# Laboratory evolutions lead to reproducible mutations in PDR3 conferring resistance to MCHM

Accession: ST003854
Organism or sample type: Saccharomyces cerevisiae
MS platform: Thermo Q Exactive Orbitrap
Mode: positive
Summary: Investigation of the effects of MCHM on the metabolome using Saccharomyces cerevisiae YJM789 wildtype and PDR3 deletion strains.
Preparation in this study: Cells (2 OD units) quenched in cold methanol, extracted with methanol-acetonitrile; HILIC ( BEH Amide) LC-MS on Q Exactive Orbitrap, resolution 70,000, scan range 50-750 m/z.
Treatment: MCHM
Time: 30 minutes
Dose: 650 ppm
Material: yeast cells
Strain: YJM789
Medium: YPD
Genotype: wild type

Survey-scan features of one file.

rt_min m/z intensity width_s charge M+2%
3.61 115.522 1.1e5 11 - -
3.61 111.985 1.0e5 25 - -
3.61 83.085 8.9e4 11 - -
3.61 95.546 8.1e4 9 - -
3.62 129.139 1.3e6 6 1 -
3.62 94.100 1.0e6 7 - -
3.62 235.170 3.2e5 144 - -
3.62 132.035 2.8e5 6 - -
3.62 169.998 2.5e5 37 - -
3.62 166.955 8.8e4 9 - -
3.63 369.927 4.1e5 9 2 -
3.63 370.177 3.2e5 6 - -
3.63 276.181 3.0e5 39 - -
3.63 160.181 1.8e5 10 - -
3.63 652.638 1.6e5 10 3 -
3.63 58.066 1.2e5 7 - -
3.63 144.102 9.9e4 6 - -
3.63 297.241 8.1e4 59 - -
3.63 162.076 7.8e4 6 - -
3.63 227.128 7.3e4 13 - -
3.65 98.985 1.4e6 43 - -
3.65 285.457 4.7e5 32 - -
3.65 110.024 2.2e5 21 - -
3.65 492.899 1.8e5 6 - -
3.65 274.450 1.4e5 15 - -
3.65 111.024 1.2e5 8 - -
3.65 117.935 1.1e5 30 - -
3.65 170.981 1.0e5 28 - -
3.65 217.004 1.0e5 30 - -
3.65 198.018 8.0e4 5 - -
3.66 259.154 1.5e5 37 - -
3.66 159.965 1.4e5 27 - -
3.66 102.020 1.2e5 16 - -
3.66 110.017 1.1e5 8 - -
3.66 255.157 9.8e4 18 - -
3.66 214.152 9.0e4 9 - -
3.67 373.925 1.1e6 9 2 -
3.67 374.176 7.9e5 8 - -
3.67 414.215 1.4e5 8 - -
3.67 199.133 1.2e5 43 - -
3.67 292.285 1.2e5 20 - -
3.69 233.175 1.4e6 104 - -
3.69 261.170 1.4e6 99 - -
3.69 498.231 3.5e5 10 3 -
3.69 110.017 2.7e5 18 - -
3.69 111.969 1.2e5 29 - -
3.69 187.022 8.7e4 16 - -
3.69 145.986 7.8e4 22 - -
3.69 124.042 7.2e4 9 - -
3.70 139.982 3.8e5 35 - -
3.70 238.928 2.0e5 33 - -
3.70 85.068 1.0e5 18 - -
3.71 83.072 2.2e5 11 - -
3.71 498.899 1.3e5 12 - -
3.71 144.043 1.1e5 30 - -
3.71 222.113 1.0e5 14 - -
3.71 225.988 1.0e5 3 - -
3.71 172.989 9.9e4 16 - -
3.73 273.949 6.7e5 33 - -
3.73 378.175 1.7e5 11 - -
3.73 162.002 1.4e5 33 - -
3.73 168.123 8.7e4 26 - -
3.73 337.314 8.5e4 10 - -
3.73 275.185 7.8e4 22 - -
3.73 140.996 7.1e4 6 - -
3.74 193.989 1.7e5 33 - -
3.74 321.988 1.4e5 24 - -
3.74 61.035 1.3e5 18 - -
3.74 102.116 1.2e5 12 - -
3.74 272.951 1.1e5 27 - -
3.75 377.924 2.1e5 9 - -
3.75 61.048 1.8e5 22 - -
3.75 126.055 1.1e5 36 - -
3.75 137.987 9.3e4 17 - -
3.75 96.961 9.0e4 20 - -
3.75 165.994 8.4e4 14 - -
3.77 82.023 4.7e5 6 - -
3.77 102.038 3.1e5 12 - -
3.77 63.045 1.8e5 83 - -
3.77 167.982 1.5e5 35 - -
3.77 246.398 1.3e5 7 - -
3.77 196.155 1.1e5 39 - -
3.77 115.522 9.1e4 10 - -
3.77 265.975 9.0e4 24 - -
3.77 146.519 7.3e4 6 - -
3.77 167.020 6.4e4 7 - -
3.78 94.546 5.0e5 10 - -
3.78 283.152 2.9e5 43 - -
3.78 90.009 2.9e5 10 - -
3.78 278.196 2.4e5 42 - -
3.78 262.173 2.3e5 47 - -
3.78 234.178 2.3e5 71 - -
3.78 236.126 1.7e5 6 - -
3.78 248.186 1.3e5 34 - -
3.78 84.045 1.2e5 48 - -
3.78 247.943 1.0e5 18 - -
3.79 197.993 5.9e5 59 - -
3.79 165.983 5.7e5 30 - -
3.79 213.149 5.0e5 73 - -
3.79 205.962 1.8e5 31 - -
3.79 328.195 1.5e5 7 - -
3.79 299.913 9.8e4 14 - -
3.79 189.997 9.0e4 11 - -
3.79 245.936 7.3e4 8 - -
3.81 112.018 2.2e6 10 - -
3.81 167.999 1.2e6 13 - -
3.81 140.951 2.9e5 26 - -
3.81 83.072 2.6e5 6 - -
3.81 251.950 2.2e5 29 - -
3.81 190.999 1.7e5 30 - -
3.81 279.954 1.3e5 34 - -
3.81 204.025 1.2e5 32 - -
3.81 126.030 1.2e5 6 - -
3.81 100.076 1.1e5 52 - -
3.81 96.045 9.7e4 29 - -
3.81 197.021 7.2e4 11 - -
3.81 184.961 7.1e4 9 - -
3.82 116.525 1.0e6 13 - -
3.82 82.023 3.9e5 7 - -
3.82 137.038 3.8e5 12 - -
3.82 181.978 3.2e5 14 - -
3.82 126.972 2.4e5 14 - -
3.82 193.007 1.8e5 9 - -
3.82 304.892 1.5e5 28 - -
3.82 294.462 1.4e5 34 - -
3.82 166.955 1.4e5 9 - -
3.82 153.501 1.4e5 33 - -
3.82 168.999 1.3e5 24 - -
3.82 117.025 1.1e5 10 - -
3.82 117.027 9.8e4 10 - -
3.82 111.044 8.2e4 6 - -
3.82 147.971 7.0e4 8 - -
3.83 170.022 1.6e6 40 - -
3.83 125.530 1.0e6 12 - -
3.83 190.993 7.2e5 47 - -
3.83 218.994 5.5e5 34 - -
3.83 90.508 4.7e5 10 - -
3.83 162.046 3.4e5 34 - -
3.83 156.966 2.9e5 39 - -
3.83 177.967 1.5e5 29 - -
3.83 117.028 9.8e4 8 - -
3.83 145.170 9.2e4 12 - -
3.83 199.976 8.3e4 22 - -
3.83 236.957 7.8e4 14 - -
3.85 171.035 7.4e5 47 - -
3.85 94.547 3.3e5 7 - -
3.85 219.970 2.3e5 39 - -
3.85 260.996 1.7e5 35 - -
3.85 243.159 1.4e5 40 - -
3.85 170.470 1.1e5 17 - -
3.85 163.998 1.1e5 26 - -
3.85 181.052 1.0e5 18 - -
3.85 115.558 9.5e4 16 - -
3.85 197.013 9.3e4 18 - -
3.85 182.004 7.3e4 9 - -
3.86 94.547 5.0e5 10 - -
3.86 110.025 2.7e5 11 - -
3.86 192.003 1.4e5 30 - -
3.86 209.999 1.2e5 18 - -
3.86 193.930 1.1e5 31 - -
3.86 127.039 1.1e5 29 - -
3.86 194.022 9.7e4 15 - -
3.87 199.030 1.1e6 59 1 -
3.87 275.974 3.0e5 33 - -
3.87 210.933 2.9e5 35 - -
3.87 246.659 1.2e5 20 - -
3.87 118.526 1.1e5 16 - -
3.87 97.969 1.1e5 21 - -
3.87 282.911 8.5e4 19 - -
3.87 225.988 7.7e4 8 - -
3.89 110.017 3.0e5 12 - -
3.89 243.018 2.2e5 26 - -
3.89 246.989 1.8e5 12 - -
3.89 209.946 1.6e5 34 - -
3.89 281.136 1.6e5 36 - -
3.89 315.406 1.5e5 10 - -
3.89 276.897 1.4e5 23 - -
3.89 328.916 1.3e5 22 - -
3.89 129.959 1.1e5 22 - -
3.89 217.999 1.0e5 25 - -
3.89 193.504 1.0e5 8 - -
3.89 219.989 8.9e4 9 - -
3.90 194.118 5.1e5 45 - -
3.90 83.072 2.7e5 12 - -
3.90 90.009 2.5e5 8 - -
3.90 90.092 2.1e5 56 - -
3.90 111.024 1.5e5 10 - -
3.90 202.510 1.5e5 16 - -
3.90 253.963 1.5e5 30 - -
3.90 160.965 1.4e5 29 - -
3.90 180.022 7.4e4 15 - -
3.90 157.006 7.2e4 10 - -
3.90 261.037 7.2e4 6 - -
3.92 132.066 3.1e5 53 - -
3.92 311.147 1.6e5 41 - -
3.92 211.004 1.3e5 27 - -
3.92 248.148 1.2e5 20 - -
3.92 253.953 1.0e5 15 - -
3.93 62.038 5.4e5 77 - -
3.93 354.717 3.0e5 5 2 -
